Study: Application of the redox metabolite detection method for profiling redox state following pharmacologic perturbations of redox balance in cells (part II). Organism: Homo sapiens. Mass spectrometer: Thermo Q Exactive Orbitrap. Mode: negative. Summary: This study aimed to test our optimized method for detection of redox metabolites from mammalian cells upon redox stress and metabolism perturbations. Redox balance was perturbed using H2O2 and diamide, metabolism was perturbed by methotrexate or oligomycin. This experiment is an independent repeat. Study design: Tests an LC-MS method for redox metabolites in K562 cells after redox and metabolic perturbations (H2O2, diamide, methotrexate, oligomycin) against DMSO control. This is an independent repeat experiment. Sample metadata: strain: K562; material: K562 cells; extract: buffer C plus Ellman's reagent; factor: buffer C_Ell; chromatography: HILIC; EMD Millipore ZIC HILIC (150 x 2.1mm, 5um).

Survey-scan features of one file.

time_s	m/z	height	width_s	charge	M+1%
1118	311.892	7.2e4	8	-	-
1118	396.862	6.2e4	10	-	-
1118	450.842	5.7e4	9	-	-
1119	120.972	1.8e5	50	-	-
1119	117.019	1.7e5	169	-	-
1119	449.844	6.7e4	8	-	-
1119	556.807	6.1e4	9	-	-
1120	386.881	7.7e4	9	-	-
1121	80.965	1.9e5	129	-	-
1121	439.863	6.9e4	8	-	-
1121	555.809	6.7e4	9	-	-
1121	661.774	6.0e4	7	-	-
1123	75.009	1.5e5	173	-	-
1123	983.680	9.8e4	9	-	-
1126	115.040	1.1e5	363	-	-
1126	767.419	9.5e4	9	-	-
1126	134.986	6.1e4	85	-	-
1128	286.890	7.6e4	6	-	-
1128	246.898	6.3e4	6	-	-
1130	75.045	1.6e5	9	-	-
1130	76.970	1.3e5	217	-	-
1130	332.901	6.8e4	6	-	-
1130	246.930	6.5e4	6	-	-
1132	82.975	3.2e5	13	-	-
1132	122.963	2.3e5	11	-	-
1132	389.878	1.6e5	6	-	-
1132	438.866	9.9e4	6	-	-
1134	246.942	8.3e5	20	-	-
1134	294.887	2.7e5	11	-	-
1134	202.953	2.6e5	21	-	-
1134	376.907	1.9e5	19	-	-
1134	666.783	1.7e5	19	-	-
1134	224.916	1.5e5	4	-	-
1134	124.002	1.4e5	13	-	-
1134	226.018	1.3e5	9	-	-
1135	401.370	8.0e5	17	-	-
1135	696.774	1.3e5	37	-	-
1136	314.900	8.6e5	14	-	-
1136	80.012	8.5e5	32	-	-
1136	652.791	6.3e5	17	1	18
1136	453.850	6.0e5	15	-	-
1136	188.930	5.2e5	15	-	-
1136	277.925	4.6e5	15	-	-
1136	758.758	4.4e5	15	-	-
1136	270.942	4.1e5	5	-	-
1136	508.837	3.6e5	15	-	-
1136	548.829	3.2e5	6	-	-
1136	480.853	2.8e5	20	-	-
1136	102.990	2.2e5	32	-	-
1136	266.929	2.0e5	6	-	-
1136	91.638	2.0e5	17	-	-
1136	303.909	1.5e5	13	-	-
1136	270.928	1.5e5	6	-	-
1136	372.894	1.4e5	11	-	-
1136	239.060	1.3e5	6	-	-
1136	449.860	1.0e5	6	-	-
1137	686.281	1.6e5	22	2	87
1137	683.778	8.7e4	21	-	-
1138	738.761	9.2e5	19	-	-
1138	145.984	9.0e5	30	-	-
1138	771.748	8.8e5	17	-	-
1138	484.851	7.6e5	19	-	-
1138	877.713	6.7e5	19	-	-
1138	844.728	5.3e5	19	-	-
1138	526.829	4.5e5	13	-	-
1138	82.975	3.4e5	9	-	-
1138	950.693	3.4e5	19	-	-
1138	310.935	2.9e5	5	-	-
1138	633.297	2.9e5	15	2	74
1138	295.405	2.5e5	19	-	-
1138	269.928	2.2e5	17	-	-
1138	362.892	1.7e5	11	-	-
1138	228.947	9.9e4	9	-	-
1138	235.171	9.5e4	6	-	-
1138	394.852	9.3e4	4	-	-
1138	250.145	8.9e4	4	-	-
1140	440.829	6.5e4	11	-	-
1141	368.384	8.1e5	14	2	66
1141	296.908	6.3e5	22	-	-
1141	507.836	5.6e5	16	-	-
1141	897.709	5.5e5	19	-	-
1141	547.828	3.4e5	14	-	-
1141	208.954	2.4e5	15	-	-
1141	190.955	2.4e5	19	-	-
1141	256.927	2.3e5	20	-	-
1141	168.962	2.2e5	9	-	-
1141	613.301	2.1e5	17	-	-
1141	237.932	2.1e5	11	-	-
1141	343.897	1.7e5	13	-	-
1141	402.373	1.2e5	4	-	-
1141	264.909	9.8e4	6	-	-
1141	230.927	8.8e4	11	-	-
1142	683.443	2.2e5	24	-	-
1142	402.884	1.3e5	17	-	-
1142	692.785	5.8e4	19	-	-
1143	348.388	8.7e5	19	2	60
1143	204.971	4.9e5	19	-	-
1143	908.711	4.1e5	21	-	-
1143	171.960	3.8e5	21	-	-
1143	207.954	3.5e5	17	-	-
